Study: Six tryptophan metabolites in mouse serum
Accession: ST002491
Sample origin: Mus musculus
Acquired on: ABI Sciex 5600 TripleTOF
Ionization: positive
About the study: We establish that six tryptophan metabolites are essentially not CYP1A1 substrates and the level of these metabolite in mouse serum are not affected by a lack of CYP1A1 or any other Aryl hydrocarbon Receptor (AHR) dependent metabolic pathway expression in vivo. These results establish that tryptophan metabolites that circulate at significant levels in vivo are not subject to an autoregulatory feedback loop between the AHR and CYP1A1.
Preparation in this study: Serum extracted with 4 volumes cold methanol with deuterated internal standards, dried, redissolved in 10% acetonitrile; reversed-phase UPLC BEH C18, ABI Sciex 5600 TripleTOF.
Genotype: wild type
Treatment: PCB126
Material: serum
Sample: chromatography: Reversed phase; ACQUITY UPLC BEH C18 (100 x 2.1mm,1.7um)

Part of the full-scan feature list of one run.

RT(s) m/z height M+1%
1076 892.534 6.2e2 -
1076 432.248 4.7e2 -
1076 506.360 4.5e2 -
1079 401.765 1.2e3 77
1079 678.469 7.1e2 -
1079 809.023 6.8e2 -
1079 868.589 6.4e2 -
1079 337.274 6.1e2 -
1079 858.582 5.8e2 -
1079 885.500 5.4e2 -
1079 769.591 5.4e2 -
1079 329.195 4.9e2 -
1081 479.332 1.7e3 -
1081 741.565 1.1e3 -
1081 705.482 1.1e3 -
1081 354.337 9.5e2 -
1081 620.291 4.5e2 -
1083 773.551 2.1e3 -
1083 418.742 1.9e3 65
1083 476.312 1.8e3 -
1083 862.504 1.3e3 65
1083 353.299 1.1e3 -
1083 413.269 6.7e2 -
1083 780.437 5.3e2 -
1083 864.572 4.4e2 -
1086 419.745 2.1e3 -
1086 821.526 1.4e3 -
1086 886.502 1.0e3 -
1086 809.524 1.0e3 -
1086 397.185 9.8e2 -
1086 421.752 9.1e2 -
1086 143.958 5.9e2 -
1086 525.373 4.7e2 -
1088 740.558 1.4e3 -
1088 420.747 1.2e3 -
1088 413.265 8.8e2 -
1088 650.438 8.7e2 -
1088 852.606 6.2e2 -
1088 215.125 4.1e2 -
1091 399.257 1.1e3 -
